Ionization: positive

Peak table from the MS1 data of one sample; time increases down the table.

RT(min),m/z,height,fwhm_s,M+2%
7.83,580.330,5.8e3,4,-
7.83,395.350,3.9e3,4,-
7.83,558.352,2.8e4,3,-
7.83,100.956,7.0e3,25,-
7.84,496.418,7.5e3,3,-
7.84,580.336,5.7e3,4,-
7.84,518.360,4.5e3,4,-
7.84,578.417,3.2e4,4,-
7.84,165.990,1.1e4,25,-
7.84,501.376,7.0e3,3,-
7.84,445.332,4.9e3,10,-
7.84,218.148,3.9e3,8,-
7.85,363.182,3.0e4,3,39
7.85,600.399,1.7e4,3,-
7.85,351.225,1.6e4,3,-
7.85,726.510,7.8e3,4,-
7.85,768.579,7.4e3,8,-
7.85,345.207,5.6e3,2,-
7.85,753.519,7.2e3,2,-
7.86,457.348,9.2e3,3,-
7.86,768.568,6.3e3,6,-
7.86,452.393,4.1e3,3,-
7.87,559.131,2.7e4,3,33
7.87,371.100,1.2e4,3,-
7.87,355.067,1.0e4,3,-
7.87,529.371,5.2e3,3,-
7.87,705.585,4.3e3,12,-
7.87,372.098,4.2e3,3,-
7.87,391.338,3.8e3,4,-
7.88,100.510,5.9e3,22,-
7.88,248.059,3.8e3,3,-
7.88,142.988,6.5e3,24,-
7.88,113.963,4.1e3,27,-
7.89,99.512,1.3e4,23,-
7.89,218.151,4.4e3,3,-
7.89,220.023,4.0e3,12,-
7.89,369.296,3.8e3,3,-
7.89,98.961,1.9e4,25,-
7.89,91.505,1.7e4,25,-
7.89,621.437,1.3e4,79,-
7.89,471.332,4.6e3,18,-
7.90,143.959,9.7e3,24,-
7.90,460.270,4.6e3,21,-
7.90,69.994,4.3e3,18,-
7.92,489.360,8.8e3,75,-
7.92,516.383,5.5e3,5,-
7.92,140.996,1.4e4,40,-
7.92,134.116,5.0e3,49,-
7.92,167.987,4.7e3,58,-
7.92,384.305,3.9e3,12,-
7.93,111.020,5.1e3,18,-
7.93,280.098,4.7e3,6,-
7.93,230.141,3.8e3,4,-
7.94,533.386,1.5e4,45,-
7.94,472.359,7.9e3,12,-
7.94,145.954,4.3e3,24,-
7.94,184.985,1.6e4,24,37
7.94,328.320,1.4e4,3,-
7.94,217.104,1.0e4,32,-
7.95,562.387,9.8e3,4,-
7.95,384.310,4.0e3,9,-
7.95,488.357,3.4e4,74,-
7.95,261.127,8.4e3,3,-
7.96,428.334,9.3e3,8,-
7.96,753.520,7.8e3,3,-
7.96,725.547,7.0e3,3,-
7.96,111.091,5.1e3,3,-
7.96,445.333,4.9e3,28,-
7.97,322.349,1.1e4,2,-
7.97,604.433,9.6e3,5,-
7.97,494.762,7.6e3,3,-
7.98,473.298,1.2e4,4,-
7.98,516.577,7.6e3,3,-
7.98,554.299,4.0e3,5,-
7.98,384.303,4.0e3,4,-
7.99,229.139,1.0e4,9,-
7.99,166.105,7.1e3,35,-
8.00,762.587,1.0e4,19,-
8.00,498.487,5.2e3,3,-
8.01,125.986,3.5e4,1,-
8.01,312.328,1.5e4,2,-
8.01,310.311,1.1e4,1,-
8.01,241.884,9.3e3,3,-
8.01,382.318,5.9e3,1,-
8.01,444.331,2.1e4,81,-
8.01,377.241,1.8e4,3,-
8.01,389.199,1.5e4,3,31
8.01,704.520,8.9e3,22,-
8.01,400.303,4.6e3,50,-
8.01,387.195,4.2e3,3,-
8.02,478.363,1.1e4,5,-
8.02,768.569,8.0e3,8,-
8.02,564.339,7.8e3,3,-
8.02,475.314,6.4e3,4,-
8.02,496.604,4.9e3,3,-
8.02,705.582,4.0e3,11,-
8.02,678.499,4.0e3,20,-
8.02,329.271,3.8e3,11,-
8.02,730.538,2.4e4,29,-
8.02,540.339,2.0e4,5,-
8.02,807.568,1.8e4,21,-
8.02,466.534,1.3e4,3,-
8.02,184.073,8.8e3,30,-
8.02,406.534,5.4e3,3,-
8.02,748.524,4.6e3,30,-
8.03,577.413,1.5e4,48,-
8.03,422.302,8.9e3,6,-
8.03,725.546,6.6e3,2,-
8.03,360.322,4.0e3,6,-
8.04,540.530,2.7e4,3,-
8.04,229.142,9.4e3,5,-
8.04,111.091,5.4e3,2,-
8.04,247.167,4.6e3,12,-
8.06,522.389,1.4e4,5,-
8.06,330.281,1.3e4,3,-
8.06,774.607,5.1e3,7,-
8.07,564.439,1.8e4,4,-
8.07,199.187,1.1e4,104,-
8.07,248.059,3.8e3,5,-
8.08,577.519,4.6e3,12,-
8.08,104.106,1.1e4,6,-
8.08,544.372,6.9e3,6,-
8.09,395.221,3.3e4,3,38
8.09,586.419,2.2e4,3,-
8.09,582.547,9.7e3,3,-
8.09,393.218,5.7e3,4,-
8.09,878.573,4.1e3,3,-
8.09,889.521,4.0e3,19,-
8.09,158.964,3.9e3,35,-
8.09,836.619,4.8e3,3,-
8.09,583.545,4.2e3,3,-
8.10,867.538,8.3e3,35,-
8.10,796.582,6.1e3,4,-
8.11,218.148,4.2e3,3,-
8.11,247.163,4.0e3,2,-
8.12,480.547,3.9e3,5,-
8.13,774.537,4.6e3,8,-
8.13,642.513,4.2e3,3,-
8.13,590.354,7.1e3,4,-
8.14,701.556,3.1e4,15,-
8.14,361.234,2.2e4,53,-
8.14,339.286,1.6e4,3,-
8.14,833.644,1.1e4,6,-
8.14,876.569,8.0e3,7,86
8.14,697.791,6.2e3,2,-
8.14,610.415,4.9e3,3,-
8.14,630.443,4.4e3,3,-
8.14,742.562,4.1e3,3,-
8.14,557.218,4.0e3,10,-
8.14,844.518,3.9e3,8,-
8.14,581.366,3.5e4,18,6
8.14,766.562,2.9e4,3,-
8.14,413.266,2.8e4,12,-
8.14,782.845,2.8e4,3,-
8.14,625.391,2.3e4,16,8
8.14,850.550,2.2e4,4,29
8.14,380.208,2.0e4,4,40
8.14,834.601,1.9e4,5,-
8.14,835.658,1.8e4,3,-
8.14,681.574,1.8e4,3,11
8.14,812.579,1.6e4,3,-
8.14,796.585,1.6e4,3,-
8.14,339.182,1.5e4,3,31
8.14,301.074,1.2e4,12,-
8.14,794.595,1.2e4,3,-
8.14,820.515,1.1e4,7,-
8.14,798.540,1.0e4,15,-
8.14,327.225,9.4e3,3,-
8.14,378.209,8.9e3,4,-
8.14,846.524,8.3e3,6,-
8.14,896.532,8.2e3,7,-
8.14,876.560,7.8e3,3,-
8.14,236.070,7.5e3,28,-
8.14,770.496,7.4e3,8,33
8.14,638.449,7.1e3,5,-
8.14,283.261,6.7e3,3,-
8.14,337.104,6.6e3,20,-
8.14,713.441,6.0e3,40,-
8.14,776.503,5.6e3,3,-
8.14,349.183,5.3e3,53,-
8.14,463.201,4.9e3,4,-
8.14,813.558,4.7e3,3,-
8.14,765.497,4.4e3,4,-
8.14,495.244,4.3e3,3,-
8.14,745.477,4.1e3,6,-
8.14,441.298,4.1e3,9,-
8.14,795.502,4.0e3,9,-
8.14,804.837,4.0e3,3,-
8.14,742.553,3.9e3,4,-
8.14,880.579,3.8e3,4,-
8.14,599.501,3.8e3,11,-
8.15,832.577,2.3e4,8,-
8.15,834.592,1.9e4,4,-
8.15,700.486,1.5e4,3,-
8.15,872.531,8.8e3,6,-
8.15,357.137,8.6e3,67,-
8.15,437.192,8.6e3,17,-
8.15,740.526,8.1e3,3,-
8.15,247.241,7.0e3,2,-
8.15,790.542,6.3e3,8,-
